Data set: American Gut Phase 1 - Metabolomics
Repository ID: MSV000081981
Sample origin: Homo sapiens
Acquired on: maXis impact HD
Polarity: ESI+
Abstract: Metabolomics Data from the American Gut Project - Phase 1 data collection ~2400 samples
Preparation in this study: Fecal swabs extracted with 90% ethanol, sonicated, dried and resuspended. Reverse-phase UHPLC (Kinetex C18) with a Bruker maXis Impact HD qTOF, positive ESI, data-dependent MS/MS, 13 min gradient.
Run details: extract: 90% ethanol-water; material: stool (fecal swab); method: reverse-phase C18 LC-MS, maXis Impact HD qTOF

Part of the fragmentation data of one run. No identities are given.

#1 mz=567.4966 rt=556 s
281.2943	11
282.2816	85
283.2812	28
299.3067	19
309.3310	9
310.3108	67
311.3109	22
327.3358	13
565.5676	100
567.5011	33

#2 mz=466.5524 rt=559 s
92.9374	65
133.1031	68
134.0923	85
195.1185	100
211.2064	65
270.3076	72
299.0591	65
336.2708	65
463.7855	78
464.4776	72

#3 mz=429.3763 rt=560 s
149.0941	18
151.0722	14
165.0907	39
167.0684	29
191.1046	17
207.0982	16
233.1519	17
427.3017	58
427.3986	13
429.3772	100

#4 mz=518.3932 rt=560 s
84.0446	100
98.9839	66
267.1690	10
436.3615	11
471.2758	10
471.3538	11
515.2836	12
515.3464	36
516.3661	35
516.4838	10

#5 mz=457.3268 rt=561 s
144.0788	69
157.1252	77
197.1163	77
198.0322	67
198.1808	64
215.1786	74
284.2968	67
399.3633	92
411.3470	69
455.3326	100

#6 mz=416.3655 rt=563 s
123.0822	5
135.0788	3
150.0658	19
151.0758	100
152.0800	8
173.0989	4
177.0940	9
191.1049	17
205.1222	6
416.3634	100

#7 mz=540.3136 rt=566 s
87.0439	31
235.0041	23
251.0041	43
282.2803	100
481.2784	34
482.2803	30
517.3001	31
519.5009	23
537.5368	50
540.3141	57

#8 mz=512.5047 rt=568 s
98.9839	28
242.2493	23
252.2736	41
267.1759	30
284.2971	56
494.4945	100
495.4950	37
509.4151	21
510.4209	33
512.5076	94

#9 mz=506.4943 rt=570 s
171.1166	8
252.2702	7
264.2691	100
265.2748	28
282.2786	30
457.2766	9
488.4642	8
503.2849	60
504.2845	26
506.4953	57

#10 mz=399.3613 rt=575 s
78.9052	5
83.0831	5
97.0602	9
109.0630	20
123.0806	8
173.1364	7
299.1681	6
337.8010	7
384.1925	6
399.3574	100

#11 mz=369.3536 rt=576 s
85.0994	60
149.1320	100
161.1372	62
163.1454	50
175.1507	66
183.1856	54
229.1982	44
243.1823	51
285.0191	44
367.3308	54

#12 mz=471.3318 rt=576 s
139.1066	6
145.0861	9
189.0729	7
291.1809	6
351.2679	6
354.4380	7
455.3432	7
456.3759	6
469.3857	7
471.3327	100

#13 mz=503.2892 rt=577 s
117.0895	5
171.0175	5
175.1339	4
289.1402	6
400.2454	5
457.2816	13
501.2922	6
501.3355	17
501.3740	11
503.2831	100

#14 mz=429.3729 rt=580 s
137.0948	9
163.1118	12
165.0924	65
166.0958	12
177.0907	15
191.1048	10
205.1213	19
219.1358	6
427.3067	19
429.3750	100

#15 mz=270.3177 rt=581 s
85.0992	11
227.2521	3
229.9967	2
270.3159	100

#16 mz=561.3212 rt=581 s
124.0852	46
280.2679	11
282.2815	11
284.2966	18
310.3076	13
544.5178	12
546.5381	16
559.3824	64
559.5224	11
561.3246	100

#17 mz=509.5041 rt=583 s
225.2298	10
226.2203	20
254.2518	47
271.2736	40
282.2797	82
283.2816	28
299.3070	20
300.3151	10
507.5565	12
509.5066	100

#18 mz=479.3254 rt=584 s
98.9830	100
116.9928	6
133.0844	4
206.1224	4
267.1776	9
268.1729	7
435.3649	16
436.3468	4
477.4034	8
479.3244	35

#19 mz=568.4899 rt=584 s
266.2845	27
282.2820	75
284.2936	61
299.3043	21
310.3135	36
326.2685	27
552.5305	100
553.5414	24
565.5655	62
566.5765	51

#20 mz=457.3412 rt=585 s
201.1645	5
279.2251	6
289.1519	6
374.7042	5
415.2027	5
452.3760	6
454.3468	5
455.3399	10
455.3810	5
457.3408	100

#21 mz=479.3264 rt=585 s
98.9840	100
116.9945	9
229.0711	4
267.1718	12
311.1373	8
435.3661	9
436.3662	5
464.4004	4
477.4080	7
479.3247	51

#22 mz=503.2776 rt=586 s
98.9837	15
233.2038	9
421.2841	5
457.2694	16
458.2676	7
459.3535	7
500.4062	5
501.3483	8
501.3915	10
503.2851	100

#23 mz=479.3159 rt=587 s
87.0440	4
98.9831	100
116.9953	15
124.9365	4
246.0836	4
267.1754	14
435.3620	18
436.3669	5
453.3483	4
477.4198	9

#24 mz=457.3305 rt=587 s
133.0883	97
152.1560	100
166.0863	67
185.1457	82
190.9050	74
205.1020	67
235.0435	87
380.3299	72
455.2861	69
455.3165	87

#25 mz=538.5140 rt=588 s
252.2697	19
264.2692	86
265.2733	29
278.2869	16
282.2797	79
283.2836	16
299.3052	24
520.5096	100
521.5190	34
536.5789	22

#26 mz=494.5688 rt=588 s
98.9840	54
116.9948	6
145.1045	7
150.0581	5
435.3596	16
436.3638	7
437.2347	5
437.3701	5
492.5466	6
494.5636	100

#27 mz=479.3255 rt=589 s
85.0996	12
98.9830	74
116.9954	12
267.1772	17
268.1747	7
311.1432	8
435.3682	23
436.3658	15
457.3987	5
479.3252	100

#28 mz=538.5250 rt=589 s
264.2664	77
265.2763	20
281.2899	20
282.2778	43
283.2907	24
299.3054	14
502.5039	18
520.5078	100
521.5167	53
522.5142	14

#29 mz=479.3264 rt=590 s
98.9838	100
116.9940	10
163.1431	6
267.1731	24
286.0323	8
311.1397	8
435.3622	21
436.3628	19
437.3668	7
479.3257	90

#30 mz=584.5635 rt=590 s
268.2734	12
280.2987	18
298.3102	22
325.2152	17
548.5509	12
566.5466	67
567.5439	14
582.3773	19
582.5497	14
584.5642	100

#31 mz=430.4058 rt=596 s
85.1021	4
121.0960	4
165.0864	5
191.1791	7
203.0653	4
243.2206	5
263.1511	5
289.2922	7
428.3063	18
430.4062	100

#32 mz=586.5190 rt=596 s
135.1159	13
268.2650	10
280.3061	19
548.5369	12
566.5519	54
567.5513	11
583.4658	8
583.5294	9
584.5555	56
586.5136	100

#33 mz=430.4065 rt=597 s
98.9836	8
109.1031	7
135.0849	6
144.0920	6
147.1102	6
161.1333	6
428.2516	6
428.3114	15
428.4003	6
430.4035	100

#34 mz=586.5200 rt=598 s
268.2915	9
280.3041	9
281.3036	8
298.3095	23
548.5350	15
566.5507	46
567.5471	21
584.3959	9
584.5629	100
586.5191	42

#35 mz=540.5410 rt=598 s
256.2680	28
264.2667	26
266.2862	14
282.2763	24
284.2915	16
299.3148	11
522.5237	64
523.5326	56
537.5359	15
540.5388	100

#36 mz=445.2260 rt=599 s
103.0432	16
140.0708	19
147.0637	26
180.1003	26
191.0994	19
379.0075	30
399.2314	38
443.2399	18
443.3027	27
443.3338	100

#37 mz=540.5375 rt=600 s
256.2677	20
264.2672	12
266.2818	19
282.2797	16
522.5229	46
523.5258	16
537.4265	11
538.3360	15
538.5287	11
540.5302	100

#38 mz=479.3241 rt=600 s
98.9843	96
124.9410	7
165.0970	9
189.0621	7
295.8154	7
311.1350	11
393.2035	6
435.9902	6
436.9861	6
479.3229	100

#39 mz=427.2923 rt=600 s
107.0869	36
171.1031	28
256.2684	32
265.0846	53
268.8202	32
346.2523	27
424.4477	61
425.2216	43
425.3994	36
425.4679	100

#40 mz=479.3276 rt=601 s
98.9837	41
124.9389	5
266.9434	4
267.1718	12
311.1416	4
435.3583	7
476.4281	6
477.3635	4
477.3960	5
479.3241	100

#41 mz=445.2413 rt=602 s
106.9510	5
107.9690	6
181.1095	7
285.1334	6
359.3764	4
372.2436	4
399.2384	6
443.2505	9
443.3079	16
445.2404	100

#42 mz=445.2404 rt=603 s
97.0460	4
140.0770	6
299.1456	5
342.9544	6
373.3741	5
399.2396	7
427.2178	6
443.2876	8
443.3349	7
445.2405	100

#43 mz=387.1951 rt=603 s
133.1017	4
135.1201	6
177.1129	3
341.1856	4
361.2134	5
371.2293	4
383.4375	4
385.2574	31
385.3375	4
387.1997	100

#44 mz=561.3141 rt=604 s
124.0883	7
264.2658	9
282.2901	7
357.1911	6
546.5206	8
557.0132	8
559.2794	7
559.3849	100
559.4466	8
559.5175	29

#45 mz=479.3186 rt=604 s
98.9843	49
116.9914	9
283.1737	5
311.1471	5
312.1453	5
341.2531	5
436.3694	6
476.3750	5
477.4009	4
479.3254	100

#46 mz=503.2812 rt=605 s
273.1490	6
306.0765	7
311.2699	6
335.2093	8
457.2755	18
458.2851	14
466.3185	6
501.3459	17
501.4192	16
503.2848	100

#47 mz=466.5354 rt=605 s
99.1208	6
133.0760	5
212.2368	5
213.1754	4
217.0384	4
294.1846	4
303.2092	5
421.3532	6
464.4225	4
466.5394	100

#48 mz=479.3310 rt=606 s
87.0448	15
98.9836	100
101.0593	12
116.9943	13
267.1668	41
311.1382	21
353.2346	17
358.1512	15
435.3792	15
477.4234	17

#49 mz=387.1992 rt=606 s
283.1630	7
341.1949	21
343.2841	5
371.2191	6
384.7101	5
385.1403	6
385.2554	29
385.3044	10
385.3404	6
387.1996	100

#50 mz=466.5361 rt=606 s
80.8963	6
98.9844	21
227.2013	6
239.1506	13
240.2259	5
267.1456	6
283.2655	6
464.3102	5
464.4304	7
466.5357	100

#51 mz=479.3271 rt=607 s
98.9838	70
116.9928	11
131.0833	6
140.9870	8
177.0914	6
267.1703	12
285.1768	10
384.2508	8
476.3479	9
479.3249	100

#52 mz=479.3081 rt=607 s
98.9839	100
116.9944	13
124.9392	19
125.0976	10
267.1743	22
311.1395	12
319.2395	13
435.3519	20
439.0868	11
477.4175	13

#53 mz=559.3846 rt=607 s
145.0843	10
355.3413	9
400.2419	7
450.3175	8
476.2584	7
515.3130	21
556.3676	17
556.4194	10
557.3806	12
559.3827	100

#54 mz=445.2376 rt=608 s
135.1165	5
175.0825	4
183.1454	5
185.1790	4
387.1848	3
399.2414	11
442.4464	3
443.2949	8
443.3333	8
445.2421	100

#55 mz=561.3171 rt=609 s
87.0435	6
125.0853	4
310.3068	5
516.3301	4
546.5345	4
558.3694	5
559.2930	5
559.3849	58
559.5160	11
561.3225	100

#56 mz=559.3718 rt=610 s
181.0937	26
283.2377	27
284.2497	27
311.2921	30
369.2254	27
457.2830	39
513.4031	43
515.2939	38
557.4097	100
557.4665	32

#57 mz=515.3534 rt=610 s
81.0321	7
84.0408	8
98.9838	11
155.9788	6
355.2148	8
435.3508	8
458.3482	7
512.4708	7
513.3843	9
515.3596	100

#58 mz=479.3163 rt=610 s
98.9841	100
124.9400	62
135.0045	18
141.8877	30
311.1424	19
375.3986	17
387.2070	19
433.2878	28
435.3562	56
436.3486	19

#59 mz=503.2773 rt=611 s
107.0864	32
179.0733	25
387.2604	26
457.2730	100
458.2775	29
501.2038	28
501.2495	50
501.2932	45
501.3358	56
501.3777	66

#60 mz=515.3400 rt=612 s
133.0243	59
151.0345	100
165.1608	55
217.1935	50
283.2650	80
363.2992	57
457.3382	59
469.3060	86
470.3466	64
477.4623	55

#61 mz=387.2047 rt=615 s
189.1476	5
265.1616	5
283.1526	14
299.1494	6
341.1489	7
341.1914	11
354.3783	5
385.2509	16
385.2821	15
387.2021	100

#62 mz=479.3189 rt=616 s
89.0602	4
98.9840	24
99.9861	4
116.9952	10
124.9400	13
275.1534	4
311.1307	13
436.3653	10
475.2980	4
479.3232	100

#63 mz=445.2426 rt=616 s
177.0893	7
177.1116	7
333.9624	8
341.1858	12
388.0463	8
399.2350	7
443.2247	7
443.3067	23
443.3394	19
445.2435	100

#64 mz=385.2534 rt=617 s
140.0435	16
226.0741	20
227.0871	16
235.0958	12
323.1467	16
338.2356	12
341.2009	21
383.2736	100
385.2569	70

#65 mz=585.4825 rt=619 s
107.9582	8
219.0919	9
309.3013	13
318.1753	11
404.2587	11
582.3093	11
582.3735	21
583.5438	11
583.8972	8
585.4860	100

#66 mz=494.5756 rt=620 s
98.9863	100
155.0095	43
175.1495	43
201.8633	49
226.8886	57
242.2702	85
264.8219	42
436.3705	58
469.4279	49
491.3257	60

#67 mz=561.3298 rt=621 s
87.0440	6
131.0907	5
214.1435	4
245.1501	4
306.2842	6
469.3147	4
515.3260	7
559.3832	100
559.5138	6
561.3232	77

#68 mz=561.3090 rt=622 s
119.0835	12
152.1170	13
184.0674	14
310.3103	13
313.3080	12
515.3241	23
543.0637	10
547.3652	14
559.3875	100
559.5087	33

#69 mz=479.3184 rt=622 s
98.9849	100
116.9974	50
124.9407	36
225.0448	34
251.2402	28
267.1087	28
267.1689	41
311.1466	38
476.4732	47
477.3369	41

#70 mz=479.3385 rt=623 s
87.0445	36
98.9825	100
157.1190	42
221.1857	37
267.1770	41
308.9354	53
309.1966	41
432.4359	41
435.2984	37
477.3562	39

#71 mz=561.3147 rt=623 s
124.0884	4
130.1625	5
143.1104	4
211.1693	4
282.2700	6
457.2772	4
515.3110	18
559.3778	71
559.5194	34
561.3231	100

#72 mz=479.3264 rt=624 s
98.9833	16
124.9392	14
145.0940	12
193.0262	10
311.1440	9
315.1512	6
349.2005	7
430.9744	6
464.3693	8
479.3209	100

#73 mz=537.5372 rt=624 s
207.1704	15
281.2905	25
282.2798	85
283.2846	42
299.3060	41
368.0185	14
479.3256	23
535.3174	10
535.3868	15
537.5383	100

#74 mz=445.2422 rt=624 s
136.0805	4
159.1206	5
177.1100	3
342.2006	3
399.2293	10
403.1805	3
443.3005	6
443.3448	6
443.4599	4
445.2394	100

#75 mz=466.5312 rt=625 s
117.0916	4
117.9606	4
207.0187	4
216.1576	4
225.1188	4
261.2236	4
282.1595	5
283.2626	13
407.3055	6
466.5358	100

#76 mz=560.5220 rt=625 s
132.9836	6
147.0748	5
226.1163	7
257.2534	5
515.3203	7
516.3254	5
532.3865	7
539.5517	6
557.4738	5
560.5190	100

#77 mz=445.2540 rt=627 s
146.1016	31
190.9149	28
299.1481	23
329.1336	18
341.2024	41
390.2022	17
399.2385	100
404.9679	20
443.2224	43
443.2961	76

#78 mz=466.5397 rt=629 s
135.1119	5
157.1019	5
216.1853	5
239.1548	9
348.2129	5
445.0151	6
464.2232	5
464.3619	4
464.4143	4
466.5347	100

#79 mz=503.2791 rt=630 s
98.9710	5
354.2389	6
399.2288	10
404.3294	5
437.2049	7
439.1758	5
458.2719	11
501.3366	12
501.3864	6
503.2820	100

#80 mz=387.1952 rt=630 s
168.0725	17
209.1662	17
240.2684	10
284.1521	9
341.1950	36
343.1930	10
346.2113	13
385.2557	100
385.2937	18

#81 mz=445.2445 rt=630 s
87.0461	4
98.9829	4
237.1472	5
399.2443	12
428.9741	4
443.2049	4
443.2295	5
443.2936	8
443.3359	15
445.2423	100
